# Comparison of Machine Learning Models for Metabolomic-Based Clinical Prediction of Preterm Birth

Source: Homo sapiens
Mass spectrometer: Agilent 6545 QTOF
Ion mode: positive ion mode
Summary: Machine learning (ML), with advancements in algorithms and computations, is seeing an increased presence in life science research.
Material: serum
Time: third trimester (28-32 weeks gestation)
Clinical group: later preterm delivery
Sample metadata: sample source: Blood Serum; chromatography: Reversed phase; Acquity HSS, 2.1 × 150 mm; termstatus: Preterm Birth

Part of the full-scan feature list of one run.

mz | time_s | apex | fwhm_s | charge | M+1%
245.135 | 242 | 2.9e3 | 5 | 1 | 11
363.161 | 242 | 1.4e3 | 3 | - | -
154.123 | 242 | 2.5e3 | 3 | - | -
197.078 | 243 | 5.2e3 | 3 | 1 | 7
275.146 | 243 | 3.9e3 | 3 | 1 | 13
156.081 | 243 | 2.6e3 | 5 | - | -
638.351 | 244 | 3.7e3 | 11 | - | -
272.186 | 244 | 2.8e4 | 3 | 1 | 10
485.272 | 245 | 2.9e3 | 3 | 1 | 23
242.175 | 245 | 2.7e3 | 3 | 1 | 16
195.099 | 245 | 2.9e3 | 3 | - | -
182.078 | 245 | 4.5e3 | 4 | - | -
388.220 | 246 | 8.7e3 | 3 | - | -
299.146 | 246 | 2.1e3 | 6 | 1 | 14
213.110 | 246 | 2.6e4 | 5 | 1 | 7
171.099 | 247 | 1.1e4 | 5 | 1 | 6
319.172 | 247 | 3.5e3 | 4 | 1 | 15
317.206 | 248 | 1.2e3 | 3 | - | -
393.209 | 249 | 7.9e3 | 3 | 1 | 13
203.139 | 249 | 1.7e3 | 3 | - | -
193.084 | 249 | 1.3e3 | 4 | - | -
163.073 | 249 | 1.1e3 | 3 | - | -
388.220 | 251 | 3.8e4 | 3 | 1 | 13
539.269 | 252 | 1.3e3 | 3 | 2 | 73
215.126 | 253 | 1.5e5 | 5 | 1 | 5
116.049 | 253 | 1.4e3 | 5 | - | -
227.150 | 253 | 1.4e3 | 3 | - | -
277.095 | 254 | 2.6e3 | 5 | - | -
239.125 | 254 | 5.4e3 | 3 | 1 | 11
603.790 | 255 | 6.5e3 | 3 | 2 | 57
749.419 | 255 | 3.6e3 | 10 | 1 | 35
510.758 | 256 | 2.0e3 | 3 | 2 | 46
675.816 | 256 | 3.1e3 | 3 | 2 | 69
632.300 | 256 | 2.3e3 | 3 | 2 | 65
499.288 | 257 | 1.7e4 | 3 | 1 | 19
203.139 | 257 | 1.1e4 | 3 | 1 | 8
223.144 | 257 | 1.3e3 | 3 | - | -
319.172 | 258 | 1.1e4 | 3 | 1 | 9
289.161 | 258 | 4.5e3 | 5 | 1 | 14
237.109 | 259 | 2.1e3 | 8 | - | -
175.034 | 259 | 2.2e3 | 5 | - | -
234.110 | 259 | 2.4e3 | 3 | - | -
363.198 | 259 | 2.2e3 | 4 | 1 | 20
211.093 | 259 | 1.4e3 | 5 | - | -
437.234 | 260 | 4.7e3 | 3 | 1 | 17
596.340 | 260 | 3.1e3 | 4 | 1 | 29
860.487 | 261 | 2.7e3 | 8 | 1 | 39
489.223 | 261 | 1.5e3 | 4 | 3 | 76
733.330 | 261 | 9.9e3 | 3 | 2 | 67
707.408 | 261 | 2.1e3 | 4 | - | -
156.081 | 262 | 2.5e3 | 5 | - | -
501.872 | 262 | 1.8e3 | 4 | 3 | 96
744.320 | 262 | 1.5e3 | 3 | 2 | 68
376.656 | 262 | 1.1e3 | 4 | - | -
497.272 | 266 | 1.6e3 | 13 | - | -
402.235 | 266 | 1.3e3 | 4 | - | -
481.260 | 269 | 3.0e3 | 3 | 1 | 19
199.094 | 269 | 9.2e3 | 7 | - | -
245.136 | 270 | 5.7e3 | 3 | 1 | 10
407.224 | 270 | 1.5e3 | 3 | - | -
363.198 | 270 | 1.2e4 | 3 | 1 | 12
185.128 | 270 | 1.8e3 | 3 | - | -
358.242 | 270 | 1.6e3 | 3 | - | -
197.078 | 271 | 9.3e3 | 3 | 1 | 7
333.188 | 271 | 4.5e3 | 5 | 1 | 14
174.128 | 271 | 1.9e3 | 7 | - | -
552.806 | 272 | 1.6e3 | 13 | - | -
279.170 | 273 | 3.1e3 | 3 | 1 | 14
259.151 | 273 | 1.4e3 | 10 | - | -
608.340 | 275 | 1.5e3 | 13 | 2 | 66
610.357 | 275 | 2.0e4 | 4 | 1 | 23
257.136 | 276 | 1.9e3 | 3 | - | -
525.287 | 277 | 2.0e3 | 3 | 1 | 28
239.125 | 277 | 1.3e3 | 4 | - | -
177.100 | 278 | 2.1e4 | 3 | 1 | 7
155.118 | 278 | 1.4e3 | 4 | - | -
255.120 | 279 | 2.5e3 | 3 | - | -
195.099 | 280 | 1.6e3 | 5 | - | -
663.874 | 280 | 1.2e3 | 11 | 1 | 42
513.302 | 280 | 1.3e3 | 4 | 1 | 24
402.268 | 280 | 1.5e3 | 3 | - | -
407.224 | 281 | 8.5e3 | 3 | 1 | 14
377.213 | 281 | 3.1e3 | 6 | - | -
721.424 | 282 | 1.1e4 | 12 | 1 | 32
257.136 | 282 | 5.2e3 | 3 | 1 | 11
719.408 | 282 | 1.2e3 | 14 | 1 | 53
269.099 | 283 | 2.2e3 | 3 | - | -
569.313 | 283 | 1.3e3 | 3 | 1 | 22
120.080 | 284 | 1.9e3 | 3 | - | -
313.154 | 284 | 5.7e4 | 3 | 1 | 13
256.190 | 284 | 2.0e3 | 3 | - | -
624.370 | 284 | 1.5e3 | 11 | 1 | 37
303.177 | 285 | 2.8e3 | 8 | 1 | 11
196.131 | 285 | 1.5e3 | 4 | - | -
156.138 | 285 | 2.5e3 | 3 | - | -
944.563 | 285 | 1.7e3 | 14 | - | -
832.492 | 286 | 7.6e3 | 10 | - | -
735.438 | 286 | 1.4e3 | 14 | 1 | 46
833.495 | 287 | 2.8e3 | 10 | - | -
269.136 | 289 | 1.2e3 | 5 | - | -
